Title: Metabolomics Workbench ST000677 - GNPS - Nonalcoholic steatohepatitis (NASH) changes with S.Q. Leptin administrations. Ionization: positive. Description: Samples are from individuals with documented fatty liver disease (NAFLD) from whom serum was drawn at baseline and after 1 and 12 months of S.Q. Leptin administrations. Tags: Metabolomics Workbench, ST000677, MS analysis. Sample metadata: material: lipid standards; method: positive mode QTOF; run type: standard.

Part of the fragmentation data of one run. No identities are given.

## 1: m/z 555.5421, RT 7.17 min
264.2674 15
265.2726 32
266.2743 26
267.2778 6
283.2818 4
284.2876 4
519.5233 7
535.5316 7
537.5347 100
555.5428 25

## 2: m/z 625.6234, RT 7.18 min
74.0980 15
264.2654 13
282.2971 2
516.5061 15
534.5184 41
534.5524 5
552.5182 2
552.5410 14
552.5704 2
625.6250 100

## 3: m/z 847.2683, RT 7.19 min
264.2745 1
334.2433 1
531.1977 1
534.5176 1
547.4816 3
554.4649 1
571.5064 19
574.5154 1
844.5549 2
847.2693 100

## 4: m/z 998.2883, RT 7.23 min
281.0515 4
341.0175 4
355.0699 14
371.1012 17
429.0880 13
445.1201 12
503.1068 6
519.1393 2
963.2488 13
998.2887 100

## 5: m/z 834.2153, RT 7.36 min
223.0628 3
267.0008 3
281.0518 6
297.0812 2
341.0176 6
355.0694 21
371.1014 25
429.0866 9
445.1221 12
834.2196 100

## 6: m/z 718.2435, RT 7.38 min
184.0755 100
185.0755 14

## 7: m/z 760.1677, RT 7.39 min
184.0747 14
355.0695 20
371.1040 69
429.0927 37
492.3385 49
505.1052 32
579.5344 63
579.5508 100
671.3608 15
758.4905 49

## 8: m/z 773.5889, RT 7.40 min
184.0728 14
601.5132 7
725.5034 12
762.6009 100
763.6087 7
773.5901 19

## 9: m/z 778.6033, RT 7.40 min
473.3456 2
579.5331 51
593.5437 3
720.5578 27
743.6149 3
778.6069 100

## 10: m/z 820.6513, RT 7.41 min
184.0738 10
762.6015 100
820.6542 23

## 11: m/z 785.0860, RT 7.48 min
146.9813 15
455.2513 4
579.5344 28
580.5384 9
601.5162 61
602.5209 22
725.5086 100
726.5083 51
782.0796 3
785.0815 80

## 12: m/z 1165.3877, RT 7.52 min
725.5078 5
784.5824 97
785.5903 7
1165.3782 100

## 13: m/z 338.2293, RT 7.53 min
59.0626 100
60.0665 17
60.0834 22
88.1153 4
149.0218 4
256.2617 3
279.1616 7
321.2126 6
321.3234 4

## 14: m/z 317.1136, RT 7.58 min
59.0644 3
196.9205 5
238.9300 5
256.9541 11
256.9718 6
274.9731 3
317.1155 100

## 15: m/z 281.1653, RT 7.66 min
121.0275 4
122.0310 3
149.0229 50
150.0271 80
151.0278 100
205.0863 3
206.0879 7
207.0910 17
281.1675 24

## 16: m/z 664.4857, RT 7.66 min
383.1372 4
384.1432 4
439.2017 11
440.2079 17
495.2649 30
496.2696 61
551.3283 19
552.3313 76
607.3884 14
608.3940 100

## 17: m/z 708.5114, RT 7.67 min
495.2650 10
551.3267 13
607.3906 23
663.4499 52
708.5090 100

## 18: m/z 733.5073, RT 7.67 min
69.0462 18
71.0626 92
71.0748 24
579.5196 100
579.5438 69

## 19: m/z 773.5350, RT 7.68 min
111.0918 33
184.0687 1
413.2759 1
762.5902 4
762.6226 4
773.5350 100

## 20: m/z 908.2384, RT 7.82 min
281.0526 4
297.0819 2
341.0176 4
355.0698 14
371.1013 18
429.0884 8
445.1209 12
503.1077 2
519.1385 2
908.2340 100

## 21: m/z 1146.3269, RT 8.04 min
281.0506 3
341.0181 2
355.0696 10
371.1014 11
429.0860 9
445.1171 9
503.1053 3
519.1383 2
1111.2880 11
1146.3257 100

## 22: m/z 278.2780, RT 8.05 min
98.9747 26
149.0231 100
158.0130 55
205.0860 53
218.0344 9
218.0688 17
237.0802 6
243.1216 7
261.1346 8
261.2408 12

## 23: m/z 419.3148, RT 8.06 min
57.0729 7
71.0889 12
85.1037 13
127.1503 22
149.0226 100
254.9714 7
301.1405 33
356.8981 8
365.3202 11
384.2410 11

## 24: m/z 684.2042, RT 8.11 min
207.0316 1
221.0831 4
266.9982 2
281.0498 3
295.1010 1
341.0170 12
355.0673 10
429.0882 21
489.0456 1
684.2003 100

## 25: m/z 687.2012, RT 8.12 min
222.0910 5
341.0183 6
342.0202 5
356.0670 5
391.2789 6
392.2892 7
430.0840 7
431.0778 5
432.0855 13
687.1991 100

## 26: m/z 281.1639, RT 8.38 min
121.0286 4
122.0323 3
149.0221 66
150.0264 82
151.0283 100
205.0855 4
206.0899 9
207.0920 17
281.1646 28

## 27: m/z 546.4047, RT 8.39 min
89.0602 11
177.1131 14
221.1174 11
291.2379 21
335.2489 11
403.2311 58
417.2092 13
445.2097 13
529.1777 28
529.3724 100

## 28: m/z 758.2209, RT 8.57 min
147.0652 1
221.0844 2
281.0494 14
326.9673 1
341.0179 6
355.0698 4
415.0368 4
429.0891 7
503.1066 12
758.2217 100

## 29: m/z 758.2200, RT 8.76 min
221.0839 2
281.0503 11
341.0176 5
355.0680 3
415.0392 4
429.0901 6
453.5283 1
503.1064 10
613.8890 1
758.2211 100

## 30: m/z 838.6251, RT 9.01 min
359.0635 2
521.2563 4
722.4727 2
744.4634 2
761.5052 33
773.5386 24
791.5470 24
820.6380 2
821.5994 3
838.6256 100
